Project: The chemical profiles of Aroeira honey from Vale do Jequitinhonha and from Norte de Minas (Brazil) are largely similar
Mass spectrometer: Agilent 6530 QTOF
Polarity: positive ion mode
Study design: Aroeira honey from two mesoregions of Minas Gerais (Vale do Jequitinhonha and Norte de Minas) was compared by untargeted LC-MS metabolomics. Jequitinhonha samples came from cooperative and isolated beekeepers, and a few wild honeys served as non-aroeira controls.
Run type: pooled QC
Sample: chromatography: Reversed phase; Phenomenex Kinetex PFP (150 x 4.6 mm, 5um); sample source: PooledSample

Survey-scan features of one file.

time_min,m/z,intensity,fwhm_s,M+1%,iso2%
11.91,201.121,1.8e3,41,-,-
11.91,223.093,1.6e3,9,-,-
11.91,427.139,1.4e3,17,-,-
11.91,249.041,1.1e3,8,-,-
11.91,457.183,1.0e3,4,-,-
11.92,293.127,4.6e3,5,-,-
11.92,279.061,2.2e3,5,-,-
11.92,268.062,1.9e3,19,-,-
11.92,201.012,1.5e3,8,-,-
11.92,143.061,1.2e3,24,-,-
11.92,261.040,1.0e3,10,-,-
11.93,405.244,3.0e3,8,-,-
11.93,337.117,2.0e3,8,-,-
11.93,186.146,1.4e3,20,-,-
11.93,251.121,1.4e3,7,-,-
11.93,281.042,1.4e3,8,-,-
11.93,355.169,1.4e3,5,-,-
11.93,441.167,1.2e3,10,-,-
11.93,137.096,1.1e3,7,-,-
11.93,191.102,1.1e3,9,-,-
11.94,455.180,2.6e3,7,47,-
11.94,265.020,1.9e3,8,-,-
11.94,348.084,1.8e3,17,-,-
11.94,325.124,1.7e3,3,-,-
11.94,111.087,1.5e3,7,-,-
11.94,207.101,1.4e3,3,-,-
11.94,209.046,1.3e3,3,-,-
11.94,122.130,1.2e3,9,-,-
11.94,179.068,1.1e3,2,-,-
11.94,421.205,1.1e3,6,-,-
11.95,181.084,2.1e3,5,-,-
11.95,396.179,1.7e3,8,-,-
11.95,119.083,1.5e3,7,-,-
11.95,266.148,1.2e3,5,-,-
11.95,441.173,1.1e3,5,-,-
11.95,525.259,1.1e3,4,-,-
11.95,294.133,1.1e3,4,-,-
11.95,165.052,1.0e3,5,-,-
11.96,249.108,3.1e3,5,-,-
11.96,121.027,2.9e3,8,-,-
11.96,349.093,2.2e3,5,-,-
11.96,159.080,1.8e3,8,-,-
11.96,261.124,1.2e3,6,-,-
11.96,349.118,1.1e3,6,-,-
11.96,331.107,2.1e3,6,-,-
11.96,209.079,2.1e3,5,-,-
11.96,163.074,1.6e3,10,-,-
11.96,133.082,1.4e3,6,-,-
11.96,245.077,1.4e3,5,-,-
11.96,158.059,1.2e3,8,-,-
11.96,221.114,1.2e3,9,-,-
11.96,417.194,1.1e3,5,-,-
11.97,220.110,4.1e3,5,-,-
11.97,247.130,2.5e3,5,-,-
11.97,449.789,2.0e3,21,-,-
11.97,105.068,1.7e3,6,-,-
11.97,150.124,1.3e3,6,-,-
11.97,150.090,1.2e3,7,-,-
11.97,306.129,1.1e3,3,-,-
11.98,176.984,2.2e3,4,-,-
11.98,251.160,1.8e3,4,-,-
11.98,369.064,1.7e3,4,-,-
11.98,367.100,1.4e3,4,-,-
11.98,428.163,1.3e3,2,-,-
11.98,263.159,1.0e3,3,-,-
11.99,297.110,3.2e3,3,-,-
11.99,297.236,1.9e3,15,-,-
11.99,170.995,1.2e3,5,-,-
11.99,163.116,1.1e3,5,-,-
11.99,401.165,1.1e3,6,-,-
11.99,476.215,1.0e3,4,-,-
12.00,313.123,3.1e3,6,23,-
12.00,118.915,2.8e3,8,-,-
12.00,153.089,1.9e3,5,-,-
12.00,397.139,1.8e3,4,-,-
12.00,241.089,1.8e3,5,-,-
12.00,273.167,1.6e3,10,-,-
12.00,233.071,1.2e3,4,-,-
12.00,393.141,1.2e3,7,-,-
12.00,123.077,1.2e3,4,-,-
12.01,450.243,2.9e3,4,-,-
12.01,353.238,2.4e3,4,30,-
12.01,100.955,2.3e3,42,-,-
12.01,109.071,1.8e3,2,-,-
12.01,201.119,1.3e3,7,-,-
12.01,336.101,1.3e3,8,-,-
12.01,181.119,1.1e3,3,-,-
12.01,158.152,4.4e3,16,-,-
12.01,445.795,2.8e3,37,-,-
12.01,123.116,1.3e3,13,-,-
12.01,399.166,1.3e3,7,-,-
12.01,237.105,1.2e3,6,-,-
12.01,445.199,1.1e3,5,-,-
12.02,367.063,4.8e3,28,-,-
12.02,200.104,1.8e3,4,-,-
12.02,352.095,1.8e3,22,-,-
12.02,198.145,1.6e3,4,-,-
12.02,158.188,1.4e3,3,-,-
12.02,477.821,1.3e3,11,-,-
12.02,361.092,1.2e3,3,-,-
12.02,334.153,1.2e3,4,-,-
12.03,355.166,1.5e3,4,-,-
12.03,223.130,1.4e3,4,-,-
12.03,291.117,1.3e3,6,-,-
12.05,209.117,1.7e3,7,-,-
12.06,143.959,3.7e3,6,-,-
12.06,101.964,1.1e3,9,-,-
12.07,126.966,1.3e3,7,-,-
12.08,299.090,2.5e3,7,-,-
12.08,205.086,2.4e3,5,-,-
12.08,182.985,2.2e3,5,-,-
12.08,138.090,2.1e3,6,-,-
12.08,139.964,1.9e3,4,-,-
12.08,102.128,1.9e3,5,-,-
12.08,185.042,1.9e3,5,-,-
12.08,143.001,1.5e3,7,-,-
12.08,145.955,1.4e3,6,-,-
12.08,133.929,1.3e3,4,-,-
12.09,137.964,1.5e3,3,-,-
12.09,106.066,1.5e3,5,-,-
12.09,100.931,1.4e3,20,-,-
12.10,185.116,4.7e3,6,-,-
12.10,151.036,3.1e3,4,-,-
12.10,112.007,1.9e3,4,-,-
12.10,335.141,1.6e3,5,-,-
12.10,155.106,1.2e3,3,-,-
12.10,158.004,1.0e3,5,-,-
12.12,302.145,2.4e3,6,-,-
12.12,391.285,2.0e3,4,-,-
12.12,158.155,2.0e3,5,-,-
12.12,159.083,2.0e3,4,-,-
12.12,195.100,1.8e3,4,-,-
12.12,160.076,1.6e3,6,-,-
12.12,115.959,1.5e3,6,-,-
12.12,227.127,1.2e3,15,-,-
12.12,130.123,1.2e3,4,-,-
12.12,129.104,1.2e3,4,-,-
12.12,141.022,1.7e3,2,-,-
12.12,449.790,1.3e3,6,-,-
12.13,117.957,1.1e3,6,-,-
12.14,113.963,2.5e3,10,-,-
